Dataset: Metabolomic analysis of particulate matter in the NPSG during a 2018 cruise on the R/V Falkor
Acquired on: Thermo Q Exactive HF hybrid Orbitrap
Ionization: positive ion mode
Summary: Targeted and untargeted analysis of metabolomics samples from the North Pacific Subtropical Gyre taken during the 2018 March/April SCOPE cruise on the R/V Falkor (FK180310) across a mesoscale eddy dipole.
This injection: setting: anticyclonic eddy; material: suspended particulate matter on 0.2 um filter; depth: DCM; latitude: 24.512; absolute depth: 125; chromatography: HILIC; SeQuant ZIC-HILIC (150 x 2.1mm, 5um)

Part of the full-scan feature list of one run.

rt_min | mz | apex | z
5.66 | 422.239 | 1.0e5 | -
5.66 | 98.069 | 1.0e5 | -
5.66 | 404.228 | 9.3e4 | -
5.66 | 224.128 | 9.3e4 | -
5.66 | 376.197 | 8.4e4 | -
5.66 | 271.190 | 6.9e4 | -
5.66 | 140.079 | 6.6e4 | -
5.66 | 394.207 | 5.6e4 | -
5.67 | 253.143 | 1.6e5 | -
5.67 | 294.155 | 9.0e4 | -
5.67 | 260.186 | 7.9e4 | -
5.67 | 117.991 | 7.3e4 | -
5.67 | 130.050 | 7.0e4 | -
5.67 | 434.275 | 6.3e4 | -
5.67 | 380.875 | 6.1e4 | -
5.67 | 392.264 | 6.0e4 | -
5.67 | 133.105 | 5.9e4 | -
5.67 | 406.207 | 5.7e4 | -
5.69 | 117.756 | 1.4e5 | -
5.69 | 118.419 | 1.4e5 | -
5.69 | 382.244 | 1.3e5 | -
5.69 | 147.081 | 7.5e4 | -
5.69 | 122.071 | 6.9e4 | -
5.69 | 367.173 | 5.9e4 | -
5.69 | 420.223 | 5.6e4 | -
5.70 | 392.228 | 2.3e5 | -
5.70 | 260.150 | 1.9e5 | -
5.70 | 230.139 | 1.8e5 | -
5.70 | 341.158 | 1.7e5 | -
5.70 | 237.148 | 1.6e5 | -
5.70 | 320.171 | 1.4e5 | -
5.70 | 91.030 | 1.4e5 | -
5.70 | 436.255 | 1.2e5 | -
5.70 | 163.112 | 1.0e5 | -
5.70 | 152.057 | 9.9e4 | -
5.70 | 357.191 | 9.3e4 | -
5.70 | 289.165 | 8.2e4 | -
5.70 | 286.165 | 7.8e4 | -
5.70 | 323.147 | 7.7e4 | -
5.70 | 205.127 | 7.6e4 | -
5.70 | 359.168 | 7.5e4 | -
5.70 | 239.089 | 7.2e4 | -
5.70 | 422.275 | 6.5e4 | -
5.70 | 240.123 | 6.4e4 | -
5.70 | 319.195 | 5.7e4 | -
5.70 | 167.118 | 5.7e4 | -
5.70 | 142.086 | 5.2e4 | -
5.72 | 119.086 | 2.2e5 | -
5.72 | 123.103 | 2.2e5 | -
5.72 | 324.202 | 2.1e5 | -
5.72 | 110.072 | 1.7e5 | -
5.72 | 176.139 | 1.5e5 | -
5.72 | 327.179 | 1.4e5 | -
5.72 | 408.223 | 1.3e5 | -
5.72 | 161.096 | 9.8e4 | -
5.72 | 141.055 | 8.8e4 | -
5.72 | 247.167 | 8.4e4 | -
5.72 | 315.143 | 8.2e4 | -
5.72 | 228.131 | 7.7e4 | -
5.72 | 235.133 | 7.3e4 | -
5.72 | 227.301 | 6.8e4 | -
5.72 | 182.154 | 6.7e4 | -
5.72 | 279.159 | 6.6e4 | -
5.72 | 359.206 | 6.1e4 | -
5.72 | 102.034 | 4.9e4 | -
5.73 | 207.102 | 8.4e4 | -
5.73 | 118.181 | 8.0e4 | -
5.73 | 62.073 | 7.0e4 | -
5.73 | 164.057 | 6.2e4 | -
5.75 | 235.913 | 2.1e5 | -
5.75 | 225.112 | 2.0e5 | -
5.75 | 309.169 | 8.7e4 | -
5.75 | 355.174 | 8.6e4 | -
5.75 | 183.113 | 7.4e4 | -
5.75 | 216.123 | 7.3e4 | -
5.75 | 362.181 | 7.1e4 | -
5.75 | 97.102 | 6.4e4 | -
5.75 | 358.222 | 6.2e4 | -
5.76 | 110.060 | 1.3e5 | -
5.76 | 366.212 | 1.2e5 | -
5.76 | 266.160 | 1.0e5 | -
5.76 | 126.105 | 1.0e5 | -
5.76 | 381.230 | 5.9e4 | -
5.76 | 284.149 | 5.8e4 | -
5.78 | 311.185 | 1.0e5 | -
5.78 | 335.190 | 8.6e4 | -
5.78 | 357.152 | 8.1e4 | -
5.78 | 278.211 | 6.5e4 | -
5.78 | 244.118 | 6.2e4 | -
5.78 | 443.226 | 6.0e4 | -
5.78 | 452.249 | 5.6e4 | -
5.78 | 369.228 | 5.5e4 | -
5.78 | 366.249 | 5.2e4 | -
5.79 | 84.056 | 5.0e4 | -
5.81 | 285.170 | 1.7e5 | -
5.81 | 341.196 | 1.4e5 | -
5.81 | 250.129 | 1.3e5 | -
5.81 | 306.155 | 1.3e5 | -
5.81 | 325.201 | 9.5e4 | -
5.81 | 410.239 | 9.5e4 | -
5.81 | 337.206 | 9.4e4 | -
5.81 | 246.134 | 8.6e4 | -
5.81 | 434.239 | 8.1e4 | -
5.81 | 214.107 | 6.7e4 | -
5.81 | 102.055 | 6.4e4 | -
5.81 | 397.184 | 6.3e4 | -
5.81 | 149.060 | 6.0e4 | -
5.82 | 376.233 | 2.1e5 | -
5.82 | 201.112 | 1.9e5 | -
5.82 | 271.154 | 1.7e5 | -
5.82 | 137.046 | 1.0e5 | -
5.82 | 390.212 | 9.0e4 | -
5.82 | 158.101 | 7.2e4 | -
5.82 | 232.191 | 6.9e4 | -
5.82 | 338.181 | 6.9e4 | -
5.82 | 381.189 | 6.6e4 | -
5.82 | 137.107 | 6.2e4 | -
5.84 | 243.123 | 2.1e5 | -
5.84 | 385.221 | 8.0e4 | -
5.84 | 424.254 | 7.0e4 | -
5.84 | 318.228 | 6.5e4 | -
5.84 | 313.143 | 6.0e4 | -
5.84 | 240.142 | 5.6e4 | -
5.84 | 291.070 | 5.5e4 | -
5.84 | 119.069 | 5.5e4 | -
5.84 | 258.170 | 5.4e4 | -
5.86 | 237.112 | 7.3e4 | -
5.87 | 151.123 | 1.5e5 | -
5.87 | 100.113 | 7.9e4 | -
5.87 | 438.270 | 7.3e4 | -
5.87 | 101.108 | 6.4e4 | -
5.87 | 251.985 | 6.1e4 | -
5.87 | 434.275 | 5.9e4 | -
5.87 | 256.264 | 5.7e4 | -
5.87 | 388.233 | 5.4e4 | -
5.89 | 239.128 | 2.0e5 | -
5.89 | 244.155 | 1.5e5 | -
5.89 | 318.155 | 7.5e4 | -
5.89 | 396.223 | 7.2e4 | -
5.89 | 107.072 | 7.1e4 | -
5.89 | 152.082 | 6.2e4 | -
5.89 | 130.050 | 5.3e4 | -
5.90 | 212.128 | 2.2e5 | -
5.90 | 241.154 | 1.0e5 | -
5.90 | 339.142 | 7.3e4 | -
5.90 | 140.107 | 6.2e4 | -
5.92 | 143.070 | 9.1e4 | -
5.92 | 317.160 | 6.8e4 | -
5.92 | 381.231 | 5.7e4 | -
5.92 | 230.175 | 5.5e4 | -
5.92 | 288.144 | 5.0e4 | -
5.93 | 111.044 | 2.0e5 | -
5.93 | 448.254 | 6.1e4 | -
5.93 | 140.079 | 5.8e4 | -
5.95 | 161.133 | 5.8e4 | -
5.95 | 114.559 | 5.2e4 | -
5.98 | 154.086 | 1.3e5 | -
5.98 | 196.133 | 1.2e5 | -
5.98 | 191.107 | 8.4e4 | -
5.98 | 144.928 | 7.1e4 | -
5.98 | 200.128 | 6.5e4 | -
5.98 | 167.118 | 5.1e4 | -
5.98 | 345.190 | 5.1e4 | -
5.98 | 85.029 | 5.0e4 | -
5.99 | 141.031 | 1.1e5 | -
5.99 | 222.134 | 1.0e5 | -
5.99 | 319.195 | 5.3e4 | -
6.01 | 424.254 | 5.4e4 | -
6.01 | 84.056 | 4.8e4 | -
6.02 | 71.050 | 5.2e4 | -
6.02 | 157.170 | 5.0e4 | -
6.04 | 138.137 | 7.0e4 | -
6.04 | 184.097 | 6.5e4 | -
6.04 | 274.129 | 5.2e4 | -
6.04 | 258.170 | 4.8e4 | -
6.06 | 198.113 | 5.3e4 | -
6.06 | 110.105 | 5.3e4 | -
6.07 | 358.222 | 5.0e4 | -
6.07 | 284.149 | 4.4e4 | -
6.09 | 93.138 | 6.9e4 | -
6.09 | 406.207 | 4.7e4 | -
6.12 | 191.089 | 7.6e4 | -
6.12 | 251.985 | 5.2e4 | -
6.12 | 220.154 | 4.7e4 | -
6.12 | 427.231 | 4.7e4 | -
6.12 | 193.086 | 4.7e4 | -
6.12 | 88.040 | 4.5e4 | -
6.12 | 309.168 | 4.4e4 | -
6.12 | 221.154 | 4.3e4 | -
6.13 | 106.066 | 6.6e4 | -
6.13 | 208.116 | 6.6e4 | -
6.13 | 140.079 | 5.1e4 | -
6.16 | 176.092 | 1.6e5 | -
6.16 | 172.097 | 1.1e5 | -
6.16 | 310.310 | 5.2e4 | -
6.18 | 173.117 | 7.2e4 | -
6.18 | 359.206 | 5.0e4 | -
6.20 | 278.211 | 5.2e4 | -
6.20 | 315.301 | 5.2e4 | -
6.21 | 110.069 | 4.8e4 | -
